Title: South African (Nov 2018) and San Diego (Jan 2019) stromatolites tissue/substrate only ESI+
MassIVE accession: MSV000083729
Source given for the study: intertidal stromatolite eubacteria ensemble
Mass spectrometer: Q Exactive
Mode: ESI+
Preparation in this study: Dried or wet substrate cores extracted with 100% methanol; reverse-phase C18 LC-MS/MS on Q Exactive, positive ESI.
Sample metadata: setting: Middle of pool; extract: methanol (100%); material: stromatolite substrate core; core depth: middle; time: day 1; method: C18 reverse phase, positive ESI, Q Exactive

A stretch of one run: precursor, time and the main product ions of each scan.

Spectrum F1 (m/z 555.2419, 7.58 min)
91.0575 (7), 100.0986 (2), 217.8599 (2), 223.0646 (7), 224.0644 (3), 225.0434 (6), 226.0430 (3), 285.0118 (5), 286.0094 (10), 297.0836 (3), 299.0635 (4), 300.0642 (6), 355.0725 (5), 356.0702 (14), 372.1025 (4), 511.2474 (3), 537.2253 (31), 555.2368 (100)

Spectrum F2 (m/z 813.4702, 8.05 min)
188.0676 (8), 311.1358 (14), 313.2750 (14), 314.2760 (15), 411.1907 (5), 465.7860 (6), 481.2638 (8), 483.1606 (5), 552.5054 (7), 671.3405 (12), 741.4238 (7), 813.4790 (100)

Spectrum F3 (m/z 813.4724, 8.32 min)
95.0854 (4), 149.9576 (3), 172.8113 (3), 191.0002 (4), 221.0644 (3), 244.7872 (3), 296.7280 (4), 311.1394 (4), 313.2737 (13), 314.2760 (11), 383.1579 (9), 450.2378 (5), 496.2372 (6), 552.5094 (6), 553.3265 (4), 643.3094 (6), 691.1317 (4), 775.6973 (4), 813.4777 (100)

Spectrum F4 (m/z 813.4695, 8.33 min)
82.9184 (5), 147.9503 (4), 182.8611 (4), 195.9745 (4), 313.2741 (12), 314.2780 (14), 383.1591 (6), 496.2379 (6), 552.5057 (5), 813.4765 (100)

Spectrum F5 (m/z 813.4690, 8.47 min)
235.9445 (6), 311.1351 (6), 313.2749 (19), 314.2779 (11), 350.1396 (6), 363.8543 (5), 383.1594 (10), 386.0264 (6), 399.7681 (5), 402.0977 (6), 496.2423 (7), 552.5070 (9), 703.5087 (7), 813.4779 (100)

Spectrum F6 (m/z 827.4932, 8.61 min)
142.0629 (2), 188.0681 (7), 222.1101 (3), 283.1424 (1), 311.1365 (11), 334.2361 (2), 369.1787 (4), 387.1904 (1), 397.1734 (13), 464.2521 (3), 481.3037 (5), 509.2980 (5), 510.2571 (8), 567.3401 (4), 576.3768 (2), 622.3829 (3), 634.4166 (1), 657.3259 (10), 680.4244 (3), 769.4510 (5), 799.4962 (1), 827.4926 (100)

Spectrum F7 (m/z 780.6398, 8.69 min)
118.0862 (27), 129.8322 (3), 177.0883 (3), 178.1080 (3), 184.0733 (12), 216.1234 (7), 252.1444 (97), 454.3891 (6), 498.3778 (30), 516.3896 (55), 589.8714 (5), 780.6351 (100)

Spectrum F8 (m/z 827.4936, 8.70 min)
77.9207 (3), 109.9043 (3), 160.8648 (2), 172.0568 (2), 188.0678 (6), 222.1081 (3), 311.1372 (10), 369.1789 (3), 397.1741 (10), 509.3021 (3), 510.2550 (5), 567.3386 (5), 657.3272 (7), 801.5074 (3), 827.4930 (100)

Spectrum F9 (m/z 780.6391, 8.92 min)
104.0903 (5), 118.0863 (27), 176.0245 (5), 194.9025 (4), 238.2260 (5), 252.1441 (86), 407.4338 (4), 427.4013 (5), 454.3888 (7), 498.3771 (34), 516.3900 (57), 738.7454 (5), 780.6355 (100)

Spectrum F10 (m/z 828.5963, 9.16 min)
323.0596 (4), 339.0745 (5), 347.2183 (24), 459.2739 (6), 522.7758 (6), 587.4233 (7), 741.5266 (100), 769.5424 (6), 828.5964 (12)

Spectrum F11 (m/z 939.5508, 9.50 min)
497.1822 (15), 556.1957 (100), 569.2023 (8), 629.2242 (72), 661.2646 (5), 665.1400 (5), 753.3013 (4), 797.2141 (5)

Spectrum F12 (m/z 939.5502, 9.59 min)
151.8972 (3), 493.3533 (3), 497.1832 (13), 524.1725 (4), 545.2479 (3), 556.1951 (100), 569.2042 (8), 629.2246 (75)

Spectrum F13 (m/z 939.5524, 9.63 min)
114.9992 (4), 215.0893 (5), 328.4055 (7), 497.1816 (17), 498.2972 (5), 556.1955 (100), 629.2236 (69), 661.2551 (10), 939.5610 (6)

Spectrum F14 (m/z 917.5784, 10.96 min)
75.0121 (5), 175.1221 (5), 451.2500 (16), 463.2127 (7), 475.2142 (9), 519.2402 (27), 533.2549 (6), 535.2395 (7), 536.2394 (19), 537.2473 (15), 551.2653 (57), 561.2526 (12), 565.2446 (13), 579.2632 (8), 608.2576 (8), 621.2757 (30), 623.2499 (7), 638.2729 (17), 639.2795 (100), 917.5786 (53)

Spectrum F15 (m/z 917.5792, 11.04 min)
451.2501 (9), 458.2097 (12), 485.1978 (8), 519.2406 (23), 521.2606 (6), 530.2290 (11), 533.2545 (9), 536.2444 (10), 537.2509 (18), 551.2660 (46), 561.2519 (9), 565.2429 (12), 579.2609 (15), 589.2473 (8), 590.2537 (6), 608.2690 (6), 621.2715 (59), 638.2720 (11), 639.1786 (8), 639.2814 (100), 899.5644 (11), 917.5787 (41)

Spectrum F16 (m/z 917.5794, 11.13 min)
451.2504 (5), 458.2111 (13), 477.2360 (6), 485.1987 (7), 502.2338 (5), 503.2418 (6), 519.2401 (12), 530.2277 (6), 533.2557 (10), 551.2655 (22), 561.2462 (15), 565.2457 (7), 576.2383 (5), 578.2525 (7), 579.2599 (13), 589.2444 (12), 590.2527 (11), 621.2706 (100), 638.2772 (14), 639.2813 (77), 899.5759 (19), 917.5764 (28)

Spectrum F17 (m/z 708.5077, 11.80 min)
236.1500 (12), 327.0782 (13), 383.1413 (20), 427.2813 (5), 439.2023 (61), 495.2662 (100), 497.2713 (8), 497.4610 (6), 551.3294 (46), 594.5417 (5), 600.9294 (7), 607.3875 (49), 660.4174 (6), 663.4554 (48)

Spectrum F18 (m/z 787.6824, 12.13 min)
124.0864 (4), 131.1122 (3), 209.1146 (11), 229.1327 (4), 236.0007 (4), 424.2153 (4), 530.9130 (4), 561.0856 (4), 601.5492 (8), 669.0598 (4), 698.6930 (4), 700.5606 (12), 787.6824 (100)

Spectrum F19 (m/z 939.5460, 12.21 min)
126.1608 (4), 235.0913 (6), 351.9185 (4), 469.1881 (6), 513.1801 (11), 514.1763 (9), 525.2151 (16), 526.2123 (26), 528.1956 (7), 555.1895 (11), 556.1895 (25), 601.2287 (53), 602.2302 (100), 602.3260 (7), 629.2244 (28), 661.2584 (7)

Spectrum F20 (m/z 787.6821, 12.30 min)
81.0414 (3), 124.0870 (3), 209.1145 (14), 427.0468 (3), 601.5532 (7), 700.5583 (35), 713.5900 (8), 787.6826 (100)

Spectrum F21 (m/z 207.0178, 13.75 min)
84.9458 (1), 98.9612 (1), 115.9641 (100), 116.9719 (6), 124.0872 (1), 133.9747 (24), 138.9799 (1), 142.9754 (1), 148.0869 (3), 149.0710 (1), 156.9908 (5), 165.1136 (4), 165.9910 (9), 166.0979 (1), 184.0015 (14), 190.0970 (3)
